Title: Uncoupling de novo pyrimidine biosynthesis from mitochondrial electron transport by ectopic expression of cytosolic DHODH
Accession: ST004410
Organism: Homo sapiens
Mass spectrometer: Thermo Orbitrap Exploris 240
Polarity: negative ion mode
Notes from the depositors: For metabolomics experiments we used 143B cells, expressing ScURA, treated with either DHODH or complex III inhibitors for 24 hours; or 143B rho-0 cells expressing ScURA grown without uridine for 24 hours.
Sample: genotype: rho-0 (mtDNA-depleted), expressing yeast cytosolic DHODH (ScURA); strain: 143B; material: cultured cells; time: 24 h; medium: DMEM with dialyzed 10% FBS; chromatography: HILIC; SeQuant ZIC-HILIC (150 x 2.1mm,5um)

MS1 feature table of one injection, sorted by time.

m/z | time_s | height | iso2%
316.080 | 166 | 1.7e5 | -
451.173 | 166 | 1.4e5 | -
76.970 | 166 | 1.3e5 | -
281.099 | 167 | 9.4e5 | -
88.040 | 167 | 5.9e5 | -
185.082 | 167 | 1.7e5 | -
219.101 | 167 | 1.5e5 | -
311.169 | 167 | 1.4e5 | -
168.050 | 167 | 1.4e5 | -
240.085 | 168 | 1.4e6 | -
303.081 | 168 | 3.4e5 | -
60.009 | 168 | 3.0e5 | -
68.996 | 168 | 2.2e5 | -
269.249 | 168 | 2.1e5 | -
93.035 | 168 | 1.4e5 | -
74.025 | 168 | 1.3e5 | -
459.196 | 169 | 1.3e6 | -
429.191 | 169 | 4.9e5 | -
456.235 | 169 | 2.2e5 | -
821.574 | 169 | 1.9e5 | -
670.284 | 169 | 1.3e5 | -
262.067 | 171 | 3.3e5 | -
185.013 | 172 | 8.1e5 | -
251.104 | 172 | 1.4e5 | -
281.151 | 172 | 1.2e5 | -
259.120 | 174 | 6.6e5 | -
61.004 | 174 | 2.7e5 | -
325.185 | 175 | 1.6e5 | -
113.024 | 176 | 1.2e5 | -
130.051 | 177 | 3.3e5 | -
213.150 | 177 | 1.6e5 | -
235.121 | 180 | 2.4e5 | -
61.006 | 180 | 1.4e5 | -
199.134 | 180 | 2.0e5 | -
103.999 | 180 | 1.2e5 | -
61.000 | 181 | 6.4e5 | -
171.066 | 181 | 1.7e5 | -
281.161 | 182 | 2.6e5 | -
167.058 | 182 | 2.0e5 | -
305.172 | 183 | 9.2e5 | -
168.050 | 184 | 1.6e5 | -
216.088 | 185 | 2.1e5 | -
102.056 | 185 | 1.9e5 | -
228.932 | 185 | 1.3e5 | -
368.167 | 186 | 2.1e5 | -
82.954 | 187 | 7.1e5 | -
205.160 | 187 | 2.6e5 | -
164.072 | 187 | 2.5e5 | -
237.134 | 187 | 2.2e5 | -
185.155 | 188 | 2.0e5 | -
307.112 | 188 | 1.9e5 | -
166.994 | 188 | 1.7e5 | -
143.108 | 189 | 2.0e5 | -
792.539 | 189 | 1.9e5 | -
84.951 | 191 | 3.6e5 | -
182.964 | 192 | 7.6e5 | -
427.289 | 193 | 2.6e5 | -
206.047 | 193 | 2.2e5 | -
178.072 | 194 | 3.3e5 | -
131.071 | 194 | 1.8e5 | -
60.986 | 195 | 6.2e5 | -
160.062 | 195 | 1.9e5 | -
238.128 | 196 | 1.7e5 | -
71.014 | 197 | 3.9e5 | -
168.050 | 199 | 2.5e5 | -
100.986 | 200 | 3.6e5 | -
285.271 | 200 | 1.9e5 | -
61.000 | 201 | 5.4e5 | -
61.005 | 201 | 2.7e5 | -
226.863 | 202 | 5.8e5 | -
184.961 | 202 | 2.5e5 | -
169.098 | 202 | 2.0e5 | -
68.996 | 203 | 2.9e5 | -
221.012 | 204 | 1.1e6 | -
186.046 | 204 | 7.6e5 | -
792.540 | 204 | 2.0e5 | -
61.000 | 205 | 5.1e5 | -
235.121 | 205 | 2.2e5 | -
113.024 | 205 | 1.6e5 | -
269.249 | 205 | 1.6e5 | -
190.010 | 208 | 3.8e5 | -
185.082 | 208 | 1.6e5 | -
60.987 | 210 | 6.0e5 | -
150.017 | 210 | 3.4e5 | -
182.013 | 211 | 2.6e5 | -
129.092 | 212 | 2.2e5 | -
229.083 | 212 | 1.6e5 | -
157.087 | 213 | 2.4e5 | -
272.162 | 213 | 2.2e5 | -
121.030 | 213 | 1.8e5 | -
129.039 | 214 | 5.1e5 | -
148.062 | 214 | 2.8e5 | -
116.035 | 214 | 1.8e5 | -
165.075 | 215 | 1.2e6 | -
335.157 | 215 | 1.9e5 | -
89.043 | 215 | 1.8e5 | -
204.064 | 216 | 1.8e5 | -
143.071 | 217 | 2.1e5 | -
87.045 | 218 | 2.9e5 | -
166.994 | 218 | 2.1e5 | -
269.249 | 218 | 1.9e5 | -
147.045 | 219 | 7.1e5 | -
306.058 | 219 | 2.1e5 | -
154.087 | 219 | 1.3e5 | -
131.071 | 220 | 2.1e5 | -
311.169 | 220 | 1.1e5 | -
153.073 | 220 | 9.3e4 | -
273.076 | 221 | 8.3e5 | -
173.093 | 221 | 3.7e5 | -
185.082 | 221 | 1.8e5 | -
285.271 | 221 | 1.4e5 | -
231.943 | 222 | 1.4e5 | -
217.079 | 223 | 1.8e5 | -
135.066 | 223 | 5.6e5 | -
280.079 | 223 | 4.7e5 | -
165.041 | 223 | 2.2e5 | -
91.040 | 224 | 8.9e5 | -
60.986 | 224 | 5.6e5 | -
63.993 | 224 | 3.6e5 | -
234.995 | 224 | 1.4e5 | -
61.000 | 225 | 7.1e5 | -
325.184 | 225 | 2.3e5 | -
72.009 | 225 | 1.6e5 | -
430.993 | 225 | 1.4e5 | -
213.013 | 226 | 8.6e5 | -
296.150 | 226 | 4.7e5 | -
359.145 | 226 | 3.2e5 | -
302.061 | 226 | 2.9e5 | -
354.151 | 226 | 1.1e5 | -
226.083 | 227 | 2.6e5 | -
199.170 | 228 | 6.2e5 | -
146.025 | 228 | 1.7e5 | -
364.037 | 229 | 2.4e5 | -
268.079 | 229 | 2.3e5 | -
102.064 | 229 | 1.6e5 | -
237.091 | 231 | 3.4e5 | -
339.199 | 231 | 1.2e5 | -
60.009 | 232 | 2.0e5 | -
152.002 | 232 | 1.1e5 | -
301.042 | 233 | 3.6e5 | -
271.228 | 233 | 1.4e5 | -
60.999 | 234 | 7.2e5 | -
126.905 | 234 | 6.0e5 | -
68.996 | 234 | 2.9e5 | -
213.150 | 235 | 1.6e5 | -
185.082 | 235 | 1.4e5 | -
641.172 | 236 | 2.1e5 | -
490.147 | 237 | 4.2e5 | -
428.170 | 237 | 2.2e5 | -
89.043 | 237 | 2.0e5 | -
339.122 | 237 | 8.5e5 | -
239.140 | 237 | 4.1e5 | -
213.186 | 237 | 1.9e5 | -
311.169 | 237 | 1.8e5 | -
430.084 | 238 | 7.3e5 | -
102.064 | 238 | 1.4e5 | -
115.076 | 239 | 2.8e5 | -
185.155 | 239 | 2.0e5 | -
130.040 | 241 | 3.6e5 | -
295.034 | 241 | 2.2e5 | -
170.997 | 241 | 2.1e5 | -
257.078 | 242 | 1.1e6 | -
121.030 | 242 | 1.6e5 | -
61.000 | 243 | 7.1e5 | -
60.986 | 243 | 5.6e5 | -
176.056 | 243 | 5.2e5 | -
519.132 | 243 | 3.3e5 | -
166.994 | 243 | 2.0e5 | -
368.107 | 244 | 8.8e5 | -
140.986 | 244 | 7.0e5 | -
291.156 | 244 | 5.8e5 | -
85.030 | 244 | 3.1e5 | -
435.173 | 244 | 2.6e5 | -
581.109 | 244 | 2.5e5 | -
247.994 | 244 | 2.3e5 | -
102.056 | 244 | 1.4e5 | -
457.155 | 245 | 2.2e5 | -
199.072 | 245 | 2.1e5 | -
199.134 | 245 | 2.0e5 | -
129.032 | 246 | 2.2e5 | -
60.986 | 248 | 7.7e5 | -
339.199 | 248 | 1.9e5 | -
446.058 | 248 | 1.2e5 | -
302.061 | 248 | 1.2e5 | -
227.961 | 249 | 8.2e5 | -
60.987 | 249 | 5.7e5 | -
143.108 | 249 | 1.6e5 | -
185.082 | 249 | 1.3e5 | -
226.863 | 250 | 5.0e5 | -
184.961 | 250 | 2.9e5 | -
131.071 | 250 | 1.7e5 | -
173.057 | 251 | 2.4e5 | -
311.169 | 251 | 2.0e5 | -
185.155 | 251 | 1.5e5 | -
269.249 | 253 | 2.8e5 | -
129.019 | 253 | 2.1e5 | -
208.029 | 254 | 5.7e5 | -
150.017 | 254 | 4.7e5 | -
144.030 | 254 | 1.9e5 | -
187.072 | 255 | 4.9e5 | -
